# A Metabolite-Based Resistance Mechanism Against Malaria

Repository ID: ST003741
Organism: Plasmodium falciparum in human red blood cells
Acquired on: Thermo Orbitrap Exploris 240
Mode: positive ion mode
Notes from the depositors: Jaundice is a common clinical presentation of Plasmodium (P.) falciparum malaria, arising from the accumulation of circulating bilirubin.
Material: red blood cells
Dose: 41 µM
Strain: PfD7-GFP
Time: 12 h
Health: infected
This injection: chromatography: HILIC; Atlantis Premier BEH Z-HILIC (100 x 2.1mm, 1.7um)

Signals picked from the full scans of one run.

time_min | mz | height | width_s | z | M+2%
12.77 | 194.1172 | 3.5e5 | 11 | - | -
12.78 | 213.0900 | 1.5e5 | 7 | - | -
12.80 | 103.1227 | 8.1e4 | 181 | - | -
12.80 | 263.0870 | 5.6e4 | 9 | - | -
12.81 | 243.1574 | 1.4e5 | 10 | 2 | -
12.81 | 757.3004 | 5.6e4 | 8 | - | -
12.83 | 891.0001 | 8.2e4 | 5 | - | -
12.86 | 797.0529 | 1.2e5 | 27 | - | -
12.88 | 890.7053 | 1.2e5 | 20 | - | -
12.88 | 219.1336 | 8.0e4 | 7 | - | -
12.88 | 890.4695 | 7.2e4 | 9 | - | -
12.88 | 843.5554 | 5.8e4 | 7 | - | -
12.89 | 244.1652 | 2.5e5 | 7 | 1 | -
12.91 | 890.8236 | 1.4e5 | 11 | - | -
12.92 | 194.1172 | 3.5e5 | 7 | - | -
12.92 | 841.2772 | 1.4e5 | 7 | - | -
12.92 | 797.2645 | 9.7e4 | 7 | - | -
12.92 | 799.3168 | 7.6e4 | 9 | - | -
12.94 | 203.2226 | 9.6e4 | 7 | - | -
12.94 | 263.0822 | 7.0e4 | 6 | - | -
12.94 | 234.1809 | 6.7e4 | 14 | - | -
12.95 | 614.6806 | 1.7e5 | 22 | - | -
12.97 | 890.7648 | 1.7e5 | 8 | - | -
12.97 | 796.9473 | 1.5e5 | 6 | - | -
12.97 | 841.1660 | 1.2e5 | 26 | - | -
12.97 | 890.5871 | 1.1e5 | 7 | - | -
12.97 | 615.0148 | 9.3e4 | 24 | 3 | -
12.97 | 189.1594 | 7.8e4 | 8 | - | -
12.97 | 757.1500 | 6.4e4 | 6 | - | -
12.97 | 843.7788 | 5.7e4 | 6 | - | -
12.98 | 495.1008 | 2.8e5 | 6 | 1 | -
12.98 | 841.2223 | 1.8e5 | 6 | - | -
12.98 | 841.2772 | 1.8e5 | 5 | - | -
12.98 | 156.0765 | 1.6e5 | 6 | - | -
12.98 | 221.0764 | 8.1e4 | 6 | - | -
13.00 | 118.0860 | 4.4e5 | 49 | - | -
13.00 | 70.0650 | 1.7e5 | 5 | - | -
13.00 | 344.0653 | 1.2e5 | 7 | - | -
13.00 | 298.0963 | 1.1e5 | 10 | - | -
13.00 | 260.0526 | 9.6e4 | 6 | - | -
13.02 | 757.5006 | 9.1e4 | 6 | - | -
13.03 | 114.0547 | 1.2e5 | 136 | - | -
13.03 | 797.3171 | 9.9e4 | 6 | - | -
13.03 | 851.9713 | 6.4e4 | 15 | - | -
13.03 | 342.6237 | 5.6e4 | 11 | - | -
13.05 | 295.0772 | 2.5e5 | 11 | - | -
13.05 | 157.1079 | 2.1e5 | 4 | - | -
13.05 | 647.2301 | 1.8e5 | 6 | - | -
13.05 | 797.1053 | 1.7e5 | 6 | - | -
13.05 | 797.2105 | 1.4e5 | 6 | - | -
13.05 | 797.0000 | 1.3e5 | 7 | - | -
13.05 | 796.8953 | 9.7e4 | 6 | - | -
13.05 | 779.4260 | 9.6e4 | 10 | - | -
13.05 | 757.1998 | 8.8e4 | 10 | - | -
13.05 | 344.2273 | 8.4e4 | 284 | - | -
13.06 | 90.0911 | 1.2e5 | 365 | - | -
13.06 | 759.4008 | 1.1e5 | 10 | - | -
13.06 | 890.8820 | 1.0e5 | 27 | - | -
13.06 | 857.1665 | 9.8e4 | 6 | - | -
13.06 | 292.1973 | 9.6e4 | 6 | - | -
13.06 | 416.2132 | 6.9e4 | 14 | - | -
13.06 | 246.1808 | 6.9e4 | 11 | - | -
13.06 | 843.4982 | 6.0e4 | 8 | - | -
13.06 | 795.5771 | 5.7e4 | 6 | - | -
13.08 | 158.0921 | 5.4e5 | 6 | 1 | -
13.08 | 180.1353 | 4.6e5 | 6 | - | -
13.08 | 130.0972 | 4.4e5 | 6 | - | -
13.08 | 197.1005 | 3.9e5 | 11 | 1 | -
13.08 | 447.2066 | 2.3e5 | 6 | 1 | -
13.08 | 779.5170 | 1.9e5 | 5 | - | -
13.08 | 614.3462 | 1.8e5 | 21 | - | -
13.08 | 841.3332 | 1.7e5 | 7 | - | -
13.08 | 857.3662 | 1.6e5 | 5 | - | -
13.08 | 890.9992 | 1.6e5 | 6 | - | -
13.08 | 567.1653 | 1.5e5 | 6 | - | -
13.08 | 355.2502 | 1.4e5 | 6 | - | -
13.08 | 112.0867 | 1.3e5 | 9 | - | -
13.08 | 182.1358 | 1.1e5 | 6 | - | -
13.08 | 857.5679 | 1.0e5 | 8 | - | -
13.08 | 779.8810 | 1.0e5 | 6 | - | -
13.08 | 779.3345 | 1.0e5 | 10 | - | -
13.08 | 261.1304 | 8.4e4 | 9 | - | -
13.08 | 427.9895 | 7.2e4 | 9 | - | -
13.08 | 757.2506 | 7.2e4 | 8 | - | -
13.08 | 236.9566 | 6.8e4 | 42 | - | -
13.08 | 168.1227 | 6.5e4 | 9 | - | -
13.08 | 399.2376 | 6.5e4 | 6 | - | -
13.08 | 841.7228 | 5.8e4 | 8 | - | -
13.09 | 70.0650 | 3.4e5 | 6 | - | -
13.09 | 841.1104 | 1.7e5 | 8 | - | -
13.09 | 188.1753 | 1.5e5 | 10 | - | -
13.09 | 757.3001 | 1.2e5 | 13 | - | -
13.09 | 129.1132 | 1.0e5 | 9 | - | -
13.09 | 779.7902 | 1.0e5 | 5 | - | -
13.09 | 371.2118 | 9.7e4 | 6 | - | -
13.09 | 469.1885 | 9.0e4 | 6 | - | -
13.09 | 621.3180 | 8.2e4 | 5 | - | -
13.09 | 174.0871 | 6.7e4 | 6 | - | -
13.09 | 779.9725 | 6.3e4 | 7 | - | -
13.09 | 843.8891 | 5.9e4 | 6 | - | -
13.09 | 526.4304 | 5.8e4 | 17 | - | -
13.11 | 375.2231 | 1.6e5 | 6 | - | -
13.11 | 779.6993 | 1.3e5 | 10 | - | -
13.11 | 213.0744 | 1.1e5 | 11 | - | -
13.11 | 506.9955 | 6.6e4 | 9 | - | -
13.11 | 358.1844 | 6.4e4 | 6 | - | -
13.11 | 471.1031 | 6.3e4 | 7 | - | -
13.11 | 893.2937 | 5.7e4 | 9 | - | -
13.12 | 127.0976 | 1.2e5 | 7 | - | -
13.12 | 188.1152 | 1.0e5 | 6 | - | -
13.12 | 852.1379 | 8.6e4 | 6 | - | -
13.12 | 604.9720 | 7.1e4 | 10 | - | -
13.12 | 98.0598 | 6.6e4 | 100 | - | -
13.12 | 896.5262 | 5.6e4 | 9 | - | -
13.14 | 510.1584 | 6.1e4 | 6 | - | -
13.15 | 393.3384 | 6.6e4 | 40 | - | -
13.17 | 188.9573 | 1.2e5 | 17 | - | -
13.17 | 797.2109 | 8.3e4 | 4 | - | -
13.17 | 164.0080 | 5.9e4 | 13 | - | -
13.18 | 294.9046 | 6.5e4 | 15 | - | -
13.20 | 190.9569 | 1.1e5 | 16 | - | -
13.20 | 335.9312 | 8.0e4 | 14 | - | -
13.20 | 332.8843 | 7.9e4 | 13 | - | -
13.20 | 392.8814 | 6.0e4 | 14 | - | -
13.20 | 293.9068 | 5.9e4 | 15 | - | -
13.22 | 430.8610 | 1.6e5 | 14 | - | -
13.22 | 249.0713 | 1.3e5 | 7 | - | -
13.22 | 273.1382 | 6.8e4 | 43 | - | -
13.23 | 373.9109 | 8.2e4 | 15 | - | -
13.25 | 308.0637 | 2.0e5 | 7 | - | -
13.25 | 248.0873 | 7.9e4 | 8 | - | -
13.26 | 147.1125 | 4.8e5 | 4 | - | -
13.28 | 194.1172 | 4.5e5 | 41 | - | -
13.28 | 358.0293 | 1.3e5 | 23 | - | -
13.29 | 237.9544 | 6.1e4 | 44 | - | -
13.31 | 275.9341 | 7.3e4 | 41 | - | -
13.32 | 218.9838 | 9.0e4 | 46 | - | -
13.34 | 337.0507 | 2.0e5 | 23 | - | -
13.36 | 89.0973 | 1.2e5 | 9 | - | -
13.37 | 84.0806 | 5.2e5 | 9 | 1 | -
13.37 | 779.6085 | 8.4e4 | 14 | - | -
13.39 | 169.0945 | 1.4e5 | 8 | - | -
13.39 | 796.8948 | 1.3e5 | 5 | - | -
13.39 | 779.5173 | 1.1e5 | 6 | - | -
13.39 | 335.0732 | 6.3e4 | 6 | - | -
13.40 | 213.0979 | 1.8e5 | 5 | - | -
13.40 | 136.1061 | 1.5e5 | 6 | - | -
13.40 | 482.1527 | 9.1e4 | 7 | - | -
13.40 | 161.1282 | 7.5e4 | 5 | - | -
13.40 | 148.1096 | 6.3e4 | 6 | - | -
13.40 | 152.1293 | 5.9e4 | 6 | - | -
13.42 | 129.1020 | 9.2e4 | 16 | - | -
13.45 | 852.4728 | 7.7e4 | 13 | - | -
13.45 | 896.4680 | 6.0e4 | 8 | - | -
13.46 | 262.1393 | 1.2e5 | 11 | - | -
13.48 | 103.1227 | 1.6e5 | 9 | - | -
13.48 | 841.0549 | 1.3e5 | 8 | - | -
13.48 | 796.8422 | 9.4e4 | 11 | - | -
13.49 | 86.0962 | 1.7e5 | 16 | - | -
13.51 | 375.3211 | 1.9e5 | 14 | 1 | -
13.53 | 205.1179 | 2.1e5 | 6 | - | -
13.53 | 74.0971 | 2.0e5 | 5 | - | -
13.53 | 184.0762 | 1.7e5 | 4 | - | -
13.53 | 74.0979 | 1.1e5 | 5 | - | -
13.53 | 184.0792 | 7.3e4 | 7 | - | -
13.53 | 233.1856 | 5.9e4 | 13 | - | -
13.54 | 241.0308 | 6.5e4 | 6 | - | -
13.57 | 349.2076 | 1.4e5 | 6 | 1 | -
13.57 | 364.0647 | 9.1e4 | 13 | - | -
13.59 | 118.0860 | 4.9e5 | 171 | - | -
13.59 | 511.0956 | 6.1e4 | 6 | - | -
13.59 | 846.7758 | 5.9e4 | 16 | - | -
13.62 | 337.1713 | 5.4e5 | 12 | 1 | -
13.63 | 261.0366 | 8.1e4 | 16 | - | -
13.65 | 219.0050 | 2.3e5 | 13 | - | -
13.65 | 237.0154 | 1.7e5 | 13 | - | -
13.65 | 243.0261 | 8.1e4 | 18 | - | -
13.66 | 273.0366 | 2.4e5 | 13 | - | -
13.66 | 191.1023 | 1.1e5 | 9 | - | -
13.66 | 779.6080 | 6.4e4 | 12 | - | -
13.68 | 374.3007 | 1.1e5 | 11 | 1 | -
13.68 | 797.4748 | 6.7e4 | 26 | - | -
13.69 | 313.0290 | 1.3e5 | 13 | - | -
13.69 | 174.1598 | 6.6e4 | 12 | - | -
13.69 | 842.8341 | 5.7e4 | 6 | - | -
13.71 | 222.0288 | 6.9e4 | 55 | - | -
13.71 | 156.0765 | 5.9e4 | 18 | - | -
13.72 | 347.1669 | 8.8e4 | 6 | - | -
13.72 | 890.3507 | 7.9e4 | 7 | - | -
13.74 | 316.1627 | 1.5e5 | 6 | - | -
13.74 | 843.7235 | 1.4e5 | 6 | - | -
13.74 | 843.8897 | 1.2e5 | 3 | - | -
13.74 | 483.1220 | 9.0e4 | 6 | - | -
13.74 | 235.0220 | 7.0e4 | 7 | - | -
13.74 | 147.1620 | 6.9e4 | 6 | - | -
13.74 | 675.8663 | 6.5e4 | 11 | - | -
13.74 | 321.1062 | 6.0e4 | 6 | - | -
13.74 | 401.1103 | 5.7e4 | 7 | - | -
13.76 | 203.2227 | 3.3e5 | 6 | - | -
13.76 | 134.0940 | 2.2e5 | 6 | - | -
13.76 | 265.1867 | 1.6e5 | 6 | - | -
13.76 | 218.1860 | 1.6e5 | 6 | - | -
13.76 | 796.8427 | 1.2e5 | 4 | - | -
13.76 | 138.1137 | 1.1e5 | 6 | - | -
13.76 | 184.0675 | 7.3e4 | 30 | - | -
13.76 | 275.0375 | 7.1e4 | 8 | - | -
13.76 | 385.1454 | 6.3e4 | 6 | - | -
13.76 | 796.7346 | 6.0e4 | 7 | - | -
13.76 | 155.0789 | 5.9e4 | 7 | - | -
13.76 | 445.1188 | 5.8e4 | 9 | - | -
13.77 | 129.1384 | 1.1e5 | 7 | - | -
13.77 | 245.2332 | 9.6e4 | 8 | - | -
13.77 | 840.4430 | 7.3e4 | 7 | 2 | -
13.77 | 373.0142 | 6.7e4 | 12 | - | -
13.77 | 796.1564 | 5.9e4 | 9 | - | -
13.79 | 843.6669 | 1.5e5 | 10 | - | -
13.79 | 759.2510 | 7.7e4 | 19 | - | -
13.79 | 177.0608 | 7.5e4 | 8 | - | -
13.79 | 893.4690 | 6.3e4 | 6 | - | -
13.79 | 759.5026 | 5.9e4 | 13 | - | -
13.80 | 893.4110 | 6.5e4 | 14 | - | -
13.86 | 759.6010 | 6.6e4 | 5 | - | -
13.88 | 206.0549 | 1.8e5 | 63 | - | -
13.89 | 347.1667 | 1.2e5 | 6 | - | -
13.91 | 374.3007 | 9.9e4 | 44 | 1 | -
13.91 | 799.0521 | 6.6e4 | 4 | - | -
13.91 | 896.4688 | 5.7e4 | 19 | - | -
13.92 | 723.2403 | 6.6e4 | 22 | - | -
13.94 | 797.9474 | 6.7e4 | 7 | - | -
13.97 | 335.1920 | 2.7e5 | 6 | 1 | -
13.97 | 759.4511 | 9.8e4 | 6 | - | -
13.99 | 843.8343 | 1.3e5 | 10 | - | -
13.99 | 309.1651 | 6.1e4 | 7 | - | -
14.00 | 324.0585 | 2.9e5 | 6 | - | -
14.00 | 469.0487 | 1.1e5 | 6 | - | -
14.00 | 346.0404 | 9.5e4 | 6 | - | -
14.00 | 891.9975 | 6.5e4 | 7 | - | -
14.02 | 797.3694 | 1.4e5 | 5 | - | -
14.02 | 757.6011 | 7.1e4 | 6 | - | -
14.03 | 892.9982 | 9.0e4 | 12 | - | -
14.03 | 842.2208 | 6.4e4 | 11 | 2 | -
14.03 | 721.1906 | 6.3e4 | 20 | - | -
14.05 | 759.2004 | 8.6e4 | 10 | - | -
14.08 | 850.3905 | 6.0e4 | 11 | - | -
14.08 | 894.2312 | 5.7e4 | 9 | - | -
14.08 | 721.1439 | 5.7e4 | 10 | - | -
14.10 | 798.2101 | 9.9e4 | 11 | - | -
14.10 | 798.9994 | 6.4e4 | 18 | - | -
14.10 | 756.3988 | 6.1e4 | 7 | - | -
14.13 | 608.0877 | 4.7e5 | 7 | 1 | -
14.13 | 630.0695 | 1.0e5 | 8 | - | -
14.13 | 844.0001 | 7.9e4 | 15 | - | -
14.13 | 625.1142 | 7.2e4 | 8 | - | -
14.13 | 896.6441 | 7.1e4 | 9 | - | -
14.13 | 842.1659 | 6.2e4 | 10 | 2 | -
14.13 | 891.4689 | 5.8e4 | 7 | - | -
14.14 | 204.0862 | 6.1e4 | 8 | - | -
14.16 | 757.4513 | 1.6e5 | 9 | - | -
14.16 | 893.3528 | 8.2e4 | 7 | - | -
14.16 | 842.7766 | 5.7e4 | 18 | - | -
14.17 | 319.1605 | 2.9e5 | 7 | 1 | -
14.17 | 842.3874 | 9.4e4 | 15 | - | -
14.17 | 291.1293 | 6.7e4 | 7 | - | -
14.19 | 798.3145 | 9.1e4 | 15 | - | -
14.20 | 721.4297 | 8.5e4 | 7 | - | -
14.20 | 891.5861 | 7.0e4 | 11 | - | -
14.20 | 802.3134 | 6.9e4 | 10 | - | -
14.20 | 844.2710 | 6.5e4 | 7 | - | -
14.20 | 799.8932 | 6.1e4 | 7 | - | -
14.22 | 799.0513 | 9.0e4 | 6 | - | -
14.22 | 850.3337 | 8.2e4 | 7 | - | -
14.22 | 723.2865 | 7.1e4 | 11 | - | -
14.22 | 838.4409 | 6.6e4 | 6 | - | -
14.22 | 800.2088 | 6.3e4 | 7 | - | -
14.22 | 893.5291 | 6.2e4 | 14 | - | -
14.23 | 796.2610 | 9.0e4 | 10 | - | -
14.25 | 891.7614 | 6.8e4 | 15 | - | -
14.25 | 892.8795 | 6.7e4 | 11 | - | -
14.27 | 441.1100 | 1.1e5 | 7 | - | -
14.27 | 798.3669 | 7.6e4 | 7 | - | -
14.27 | 890.0581 | 7.0e4 | 7 | - | -
14.27 | 889.7031 | 5.7e4 | 6 | - | -
14.28 | 799.7861 | 7.0e4 | 10 | - | -
14.28 | 840.6104 | 6.0e4 | 25 | - | -
14.28 | 839.6099 | 5.6e4 | 10 | - | -
14.30 | 844.2180 | 7.3e4 | 10 | 3 | -
14.31 | 889.9399 | 1.0e5 | 23 | - | -
14.31 | 799.6853 | 7.7e4 | 5 | - | -
14.31 | 889.6446 | 6.0e4 | 17 | - | -
14.31 | 802.2605 | 5.7e4 | 12 | - | -
14.33 | 842.6651 | 1.3e5 | 4 | - | -
14.33 | 885.6859 | 1.0e5 | 3 | - | -
14.33 | 757.6514 | 8.0e4 | 8 | - | -
14.33 | 842.9980 | 8.0e4 | 8 | - | -
14.33 | 779.3347 | 7.6e4 | 12 | - | -
14.33 | 796.4198 | 7.2e4 | 12 | - | -
14.33 | 891.9397 | 6.4e4 | 7 | - | -
14.33 | 888.2328 | 5.7e4 | 12 | - | -
14.34 | 261.0366 | 9.3e4 | 19 | - | -
14.34 | 840.7221 | 8.2e4 | 6 | - | -
14.34 | 841.9449 | 6.7e4 | 17 | - | -
14.34 | 798.1050 | 5.8e4 | 10 | - | -
14.36 | 797.4222 | 3.2e5 | 4 | 1 | -
14.36 | 794.7884 | 1.2e5 | 9 | - | -
14.36 | 794.8924 | 1.1e5 | 4 | - | -
14.36 | 889.8804 | 9.5e4 | 15 | - | -
14.36 | 842.2229 | 8.3e4 | 8 | - | -
14.36 | 845.0541 | 7.9e4 | 15 | - | -
14.36 | 796.4730 | 7.4e4 | 8 | - | -
14.36 | 723.3349 | 6.1e4 | 20 | - | -
14.37 | 850.4452 | 7.8e4 | 5 | - | -
14.37 | 560.0780 | 6.4e4 | 8 | - | -
14.37 | 887.4107 | 6.1e4 | 6 | - | -
14.37 | 688.5020 | 5.8e4 | 9 | - | -
14.39 | 687.0813 | 2.2e5 | 9 | 1 | -
14.39 | 718.0106 | 1.7e5 | 11 | 1 | -
14.39 | 896.4684 | 1.0e5 | 6 | - | -
14.39 | 848.1596 | 9.1e4 | 8 | - | -
14.39 | 798.2106 | 8.5e4 | 9 | - | -
14.39 | 894.4675 | 5.8e4 | 7 | - | -
14.40 | 796.7897 | 1.6e5 | 17 | - | -
14.40 | 721.2391 | 1.5e5 | 7 | - | -
14.40 | 893.4115 | 1.2e5 | 8 | - | -
14.40 | 857.8687 | 9.0e4 | 22 | - | -
14.40 | 892.8206 | 8.6e4 | 7 | - | -
14.40 | 887.9970 | 6.5e4 | 17 | - | -
14.40 | 793.9975 | 6.3e4 | 9 | - | -
14.40 | 797.9990 | 5.7e4 | 17 | - | -
14.42 | 843.7226 | 3.4e5 | 5 | - | -
14.42 | 721.1443 | 1.4e5 | 8 | - | -
14.42 | 892.3515 | 1.0e5 | 15 | - | -
14.42 | 225.0155 | 8.5e4 | 19 | - | -
14.42 | 842.8328 | 7.4e4 | 19 | 3 | -
14.42 | 893.7031 | 6.7e4 | 10 | - | -
14.42 | 891.4116 | 6.5e4 | 22 | - | -
14.44 | 234.1445 | 1.5e5 | 6 | - | -
14.44 | 837.9964 | 8.1e4 | 7 | - | -
14.44 | 798.9985 | 7.0e4 | 11 | - | -
14.44 | 838.4406 | 6.7e4 | 17 | - | -
14.44 | 839.7217 | 6.0e4 | 5 | - | -
14.45 | 194.1172 | 3.5e5 | 29 | - | -
14.45 | 759.4017 | 1.5e5 | 17 | - | -
14.45 | 124.0390 | 8.1e4 | 76 | - | -
14.45 | 844.1632 | 7.5e4 | 18 | - | -
14.45 | 893.8182 | 6.5e4 | 12 | - | -
14.45 | 844.8302 | 6.0e4 | 16 | - | -
14.45 | 309.2266 | 5.9e4 | 309 | - | -
14.47 | 843.7783 | 2.0e5 | 5 | - | -
14.47 | 888.2923 | 1.2e5 | 10 | - | -
14.47 | 896.5252 | 1.1e5 | 11 | - | -
14.47 | 838.1074 | 9.8e4 | 8 | - | -
14.47 | 797.6827 | 9.7e4 | 11 | - | -
14.47 | 894.1733 | 8.9e4 | 16 | - | -
14.47 | 841.9990 | 8.3e4 | 10 | - | -
14.47 | 894.3495 | 8.1e4 | 6 | - | -
14.47 | 891.2948 | 7.7e4 | 8 | - | -
14.47 | 278.0631 | 7.2e4 | 22 | - | -
14.47 | 843.1106 | 6.8e4 | 12 | - | -
14.48 | 892.9980 | 1.1e5 | 5 | - | -
14.48 | 798.4730 | 1.1e5 | 8 | - | -
14.48 | 842.1667 | 1.0e5 | 13 | - | -
14.48 | 889.9966 | 8.9e4 | 10 | - | -
14.48 | 847.0540 | 6.7e4 | 18 | - | -
14.48 | 857.0676 | 5.8e4 | 16 | - | -
14.50 | 795.5249 | 1.3e5 | 6 | - | -
14.50 | 759.1490 | 1.2e5 | 4 | - | -
14.50 | 846.8873 | 1.1e5 | 8 | - | -
14.50 | 850.3917 | 7.6e4 | 39 | - | -
14.51 | 891.9390 | 9.5e4 | 7 | - | -
14.51 | 331.1469 | 8.5e4 | 9 | - | -
14.51 | 759.8487 | 6.6e4 | 8 | - | -
14.53 | 799.4220 | 2.6e5 | 10 | - | -
14.53 | 759.5015 | 1.5e5 | 9 | - | -
14.53 | 896.5848 | 1.2e5 | 7 | - | -
14.53 | 891.8210 | 1.1e5 | 14 | - | -
14.53 | 798.9470 | 1.1e5 | 15 | - | -
14.53 | 844.3300 | 1.0e5 | 17 | - | -
14.53 | 758.4500 | 8.4e4 | 18 | - | -
14.53 | 842.8884 | 8.4e4 | 21 | - | -
14.53 | 798.3681 | 8.1e4 | 9 | - | -
14.53 | 888.3489 | 8.1e4 | 11 | - | -
14.53 | 283.0184 | 7.3e4 | 23 | - | -
14.53 | 896.7604 | 7.1e4 | 25 | - | -
14.53 | 885.5767 | 5.8e4 | 13 | - | -
14.54 | 843.3880 | 1.7e5 | 5 | - | -
14.54 | 844.3844 | 1.5e5 | 10 | 2 | -
14.54 | 802.4193 | 9.8e4 | 21 | - | -
14.54 | 892.7619 | 8.6e4 | 14 | - | -
14.54 | 839.4995 | 8.4e4 | 10 | - | -
14.54 | 838.1654 | 7.9e4 | 13 | - | -
14.54 | 837.2163 | 7.7e4 | 12 | - | -
14.54 | 842.9434 | 7.6e4 | 31 | - | -
14.54 | 891.7641 | 7.4e4 | 13 | - | -
14.56 | 841.7786 | 2.2e5 | 5 | 2 | -
14.56 | 844.1092 | 1.1e5 | 18 | - | -
14.56 | 839.3866 | 1.1e5 | 18 | - | -
14.56 | 723.2878 | 9.6e4 | 10 | - | -
14.56 | 758.4996 | 8.8e4 | 7 | - | -
14.56 | 850.1109 | 8.8e4 | 9 | - | -
14.56 | 887.9965 | 7.8e4 | 14 | - | -
